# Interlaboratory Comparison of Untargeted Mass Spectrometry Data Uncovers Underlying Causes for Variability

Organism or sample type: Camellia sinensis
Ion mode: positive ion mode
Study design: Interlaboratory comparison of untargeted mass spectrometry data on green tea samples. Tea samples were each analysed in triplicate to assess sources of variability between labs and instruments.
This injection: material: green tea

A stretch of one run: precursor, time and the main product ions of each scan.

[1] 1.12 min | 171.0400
peak_list = [
    (130.9669, 100),
    (89.9400, 97),
    (112.9565, 96),
    (153.0191, 69),
    (96.9619, 68),
    (128.9512, 42),
    (109.0289, 31),
    (127.0396, 28),
    (125.0231, 18),
    (158.0827, 14),
    (107.0134, 13),
    (129.9536, 12),
    (81.0346, 11),
    (113.9629, 9),
    (71.9293, 8),
    (154.0254, 7),
    (131.9311, 7),
    (97.9632, 6),
    (131.9695, 6),
    (90.9029, 5),
    (110.0365, 5),
    (72.9318, 5)
]

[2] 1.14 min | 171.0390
peak_list = [
    (89.9404, 100),
    (112.9559, 97),
    (130.9663, 88),
    (96.9614, 74),
    (128.9515, 59),
    (153.0186, 36),
    (109.0294, 24),
    (158.0816, 21),
    (127.0389, 19),
    (125.0242, 17),
    (107.0144, 14),
    (113.9643, 12),
    (72.9371, 11),
    (71.9300, 10),
    (97.9599, 7),
    (110.9647, 6),
    (81.0329, 6),
    (84.0450, 5),
    (131.9710, 5),
    (131.9284, 5)
]

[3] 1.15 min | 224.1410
peak_list = [
    (165.0547, 100),
    (93.0711, 30),
    (121.0637, 27),
    (166.0590, 14),
    (79.0545, 8),
    (97.9692, 7),
    (119.0492, 6),
    (137.9636, 5),
    (101.9487, 5)
]

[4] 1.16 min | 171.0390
peak_list = [
    (112.9566, 100),
    (130.9671, 92),
    (89.9402, 75),
    (96.9613, 72),
    (128.9509, 50),
    (153.0184, 32),
    (109.0290, 17),
    (127.0406, 16),
    (107.0136, 14),
    (158.0815, 13),
    (71.9296, 13),
    (113.9607, 12),
    (125.0235, 12),
    (72.9380, 9),
    (131.9686, 7),
    (129.9536, 6),
    (81.0343, 6),
    (97.9643, 5),
    (84.0454, 4),
    (131.9297, 4)
]

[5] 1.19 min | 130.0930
peak_list = [
    (85.0287, 100),
    (113.9647, 39),
    (72.9371, 24),
    (96.9615, 19),
    (84.0436, 18),
    (112.0768, 12),
    (112.9542, 11),
    (89.9400, 7),
    (103.0530, 6),
    (71.9290, 5)
]

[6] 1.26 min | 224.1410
peak_list = [
    (165.0554, 100),
    (121.0652, 28),
    (93.0704, 25),
    (141.9596, 8),
    (97.9692, 6),
    (166.0583, 6),
    (119.0495, 5),
    (79.0540, 5),
    (101.9494, 4)
]

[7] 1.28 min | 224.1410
peak_list = [
    (165.0555, 100),
    (93.0708, 34),
    (121.0661, 26),
    (97.9691, 10),
    (166.0573, 10),
    (79.0553, 6),
    (113.9668, 4)
]

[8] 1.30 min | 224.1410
peak_list = [
    (165.0551, 100),
    (93.0703, 40),
    (121.0654, 26),
    (79.0548, 11),
    (97.9696, 11),
    (166.0581, 11),
    (101.9503, 8),
    (141.9592, 6),
    (60.0812, 5),
    (165.9130, 5)
]

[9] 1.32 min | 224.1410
peak_list = [
    (165.0549, 100),
    (121.0659, 26),
    (93.0703, 25),
    (166.0585, 13),
    (97.9680, 13),
    (79.0545, 10),
    (101.9506, 9),
    (141.9577, 5),
    (94.0738, 5),
    (91.0550, 5),
    (138.9708, 4),
    (119.0489, 4)
]

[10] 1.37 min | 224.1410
peak_list = [
    (165.0551, 100),
    (93.0706, 30),
    (121.0650, 28),
    (97.9687, 12),
    (166.0587, 11),
    (141.9610, 9),
    (101.9495, 8),
    (79.0551, 6),
    (141.9359, 5)
]

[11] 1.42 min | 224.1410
peak_list = [
    (165.0545, 100),
    (121.0647, 31),
    (93.0695, 30),
    (79.0540, 10),
    (97.9694, 7),
    (101.9491, 7),
    (166.0573, 7),
    (122.0665, 6),
    (119.0478, 5),
    (141.9594, 4)
]

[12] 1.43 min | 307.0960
peak_list = [
    (139.0392, 100),
    (230.9145, 38),
    (163.0397, 12),
    (140.0428, 11),
    (249.8704, 10),
    (181.0498, 7),
    (168.9181, 6),
    (221.9852, 6),
    (264.9659, 5),
    (151.0398, 5),
    (200.9054, 5),
    (184.9149, 5),
    (223.0606, 5),
    (144.0487, 4)
]

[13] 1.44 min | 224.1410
peak_list = [
    (165.0550, 100),
    (93.0689, 41),
    (121.0658, 33),
    (119.0481, 13),
    (79.0535, 9),
    (97.9701, 9),
    (166.0580, 8),
    (141.9341, 5),
    (101.9499, 5),
    (122.0720, 4),
    (141.9576, 4),
    (58.0657, 4)
]

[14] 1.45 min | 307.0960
peak_list = [
    (139.0397, 100),
    (230.9157, 32),
    (163.0396, 17),
    (181.0512, 10),
    (140.0435, 10),
    (249.8706, 9),
    (168.9185, 7),
    (228.9159, 6),
    (230.9015, 6),
    (223.0590, 5),
    (151.0465, 4)
]

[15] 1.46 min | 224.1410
peak_list = [
    (165.0550, 100),
    (93.0697, 32),
    (121.0646, 30),
    (97.9691, 12),
    (141.9603, 9),
    (79.0545, 8),
    (119.0504, 7),
    (166.0558, 7),
    (94.0737, 6),
    (101.9514, 5),
    (113.9643, 5),
    (58.0645, 4)
]

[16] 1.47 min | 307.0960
peak_list = [
    (139.0396, 100),
    (230.9163, 16),
    (181.0508, 12),
    (251.9944, 9),
    (140.0430, 8),
    (163.0397, 8),
    (151.0395, 6),
    (249.8740, 5),
    (169.0502, 5),
    (205.9871, 4)
]

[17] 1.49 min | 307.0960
peak_list = [
    (139.0394, 100),
    (251.9948, 39),
    (181.0721, 12),
    (205.9888, 12),
    (163.0395, 11),
    (219.0196, 11),
    (233.9831, 10),
    (181.0486, 9),
    (140.0423, 8),
    (151.0376, 6),
    (164.9982, 6),
    (250.9858, 4)
]

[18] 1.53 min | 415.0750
peak_list = [
    (138.0660, 100),
    (332.9682, 66),
    (250.1082, 38),
    (372.0500, 29),
    (373.0238, 24),
    (139.0668, 14),
    (139.0374, 14),
    (400.1435, 13),
    (205.0497, 12),
    (340.9700, 11),
    (314.9570, 10),
    (331.0406, 8),
    (333.0099, 8),
    (373.0592, 8),
    (329.0467, 8),
    (314.9962, 7),
    (387.0633, 7),
    (333.9698, 6),
    (374.0215, 6),
    (195.9277, 5),
    (110.0744, 5),
    (330.0169, 5)
]

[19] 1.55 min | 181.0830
peak_list = [
    (163.0610, 100),
    (163.0392, 62),
    (138.0665, 55),
    (97.9683, 54),
    (137.0822, 38),
    (153.0435, 26),
    (154.0516, 22),
    (141.9589, 19),
    (135.0447, 17),
    (108.0559, 15),
    (110.0705, 14),
    (135.0676, 14),
    (164.0401, 9),
    (164.0624, 8),
    (96.0550, 7),
    (113.9658, 7),
    (100.9329, 6),
    (107.0500, 6),
    (110.0589, 6)
]

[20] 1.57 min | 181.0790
peak_list = [
    (153.0426, 100),
    (154.0498, 93),
    (110.0606, 35),
    (97.9693, 13),
    (136.0398, 12),
    (163.0621, 10),
    (121.0651, 7),
    (138.0670, 6),
    (137.0828, 6),
    (155.0538, 6),
    (141.9590, 5),
    (163.0395, 4)
]

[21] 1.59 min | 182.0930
peak_list = [
    (153.0428, 100),
    (154.0499, 99),
    (97.9692, 44),
    (110.0607, 39),
    (141.9586, 18),
    (136.0397, 17),
    (163.0613, 11),
    (155.0532, 9),
    (121.0656, 7),
    (138.0663, 6),
    (100.9321, 6),
    (138.0896, 5),
    (137.0826, 5),
    (126.0315, 4)
]

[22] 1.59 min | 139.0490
peak_list = [
    (98.9612, 100),
    (102.0135, 74),
    (100.9573, 54),
    (121.0283, 33),
    (98.9854, 29),
    (111.0457, 26),
    (65.0387, 22),
    (93.0340, 18),
    (121.9714, 15),
    (60.9872, 14),
    (57.0447, 11),
    (110.0717, 10),
    (120.0277, 10),
    (97.9653, 8),
    (96.9619, 7),
    (80.9455, 7),
    (98.9949, 7),
    (76.9965, 6),
    (86.0038, 6),
    (109.0266, 5),
    (67.9923, 5),
    (97.0397, 5)
]

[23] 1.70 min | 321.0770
peak_list = [
    (139.0393, 100),
    (275.0551, 21),
    (183.0280, 19),
    (155.0346, 17),
    (305.0638, 17),
    (303.0479, 17),
    (151.0399, 13),
    (257.0448, 13),
    (261.0398, 12),
    (125.0241, 11),
    (140.0429, 9),
    (229.0500, 9),
    (307.0456, 9),
    (153.0197, 7),
    (289.0338, 6),
    (165.0203, 5),
    (247.0581, 5),
    (150.0304, 4),
    (149.0227, 4),
    (233.0454, 4)
]

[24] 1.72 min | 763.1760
peak_list = [
    (139.0397, 100),
    (163.0395, 67),
    (153.0190, 53),
    (425.0874, 51),
    (467.0953, 36),
    (575.1168, 33),
    (437.0878, 33),
    (275.0547, 28),
    (449.0857, 25),
    (455.0957, 23),
    (277.0706, 21),
    (593.1302, 16),
    (287.0550, 15),
    (426.0911, 13),
    (468.0995, 12),
    (140.0418, 10),
    (438.0933, 10),
    (261.0389, 10),
    (299.0549, 9),
    (164.0423, 9),
    (607.1057, 9),
    (329.0628, 8)
]

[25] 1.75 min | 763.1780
peak_list = [
    (139.0396, 100),
    (163.0390, 70),
    (425.0839, 55),
    (153.0191, 50),
    (449.0873, 32),
    (275.0540, 30),
    (437.0839, 29),
    (467.0954, 28),
    (593.1249, 22),
    (277.0702, 22),
    (287.0565, 21),
    (455.0971, 21),
    (575.1124, 19),
    (426.0893, 16),
    (299.0541, 15),
    (576.1175, 13),
    (438.0853, 11),
    (333.0587, 11),
    (443.0945, 10),
    (407.0762, 10),
    (140.0413, 10),
    (594.1418, 9)
]

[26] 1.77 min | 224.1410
peak_list = [
    (165.0548, 100),
    (121.0648, 29),
    (93.0702, 28),
    (166.0544, 19),
    (97.9693, 16),
    (141.9590, 10),
    (79.0554, 6),
    (101.9490, 5),
    (113.9637, 5)
]

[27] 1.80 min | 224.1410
peak_list = [
    (165.0559, 100),
    (121.0651, 31),
    (93.0696, 26),
    (97.9689, 17),
    (166.0564, 17),
    (141.9596, 14),
    (79.0535, 8),
    (101.9509, 8),
    (119.0517, 5),
    (113.9639, 4)
]

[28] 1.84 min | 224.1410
peak_list = [
    (165.0556, 100),
    (93.0700, 31),
    (121.0650, 28),
    (97.9689, 23),
    (166.0554, 11),
    (141.9615, 7),
    (79.0561, 6),
    (119.0494, 6),
    (101.9493, 5)
]

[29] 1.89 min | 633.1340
peak_list = [
    (329.0635, 100),
    (313.0559, 53),
    (330.0660, 16),
    (139.0396, 13),
    (314.0588, 10),
    (513.0677, 8),
    (295.0447, 7),
    (326.0543, 6),
    (307.0831, 6),
    (463.0871, 5)
]

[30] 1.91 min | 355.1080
peak_list = [
    (317.9826, 100),
    (139.0398, 87),
    (314.9953, 21),
    (140.0424, 13),
    (163.0405, 11),
    (342.9819, 10),
    (103.0757, 10),
    (261.0740, 10),
    (179.9501, 10),
    (234.9659, 9),
    (345.0275, 9),
    (313.0864, 8),
    (313.1004, 7),
    (145.0444, 7),
    (333.0050, 7),
    (192.0669, 6),
    (216.9782, 6),
    (151.0406, 6),
    (142.0441, 5),
    (138.0958, 5),
    (324.0146, 5),
    (219.9653, 5)
]
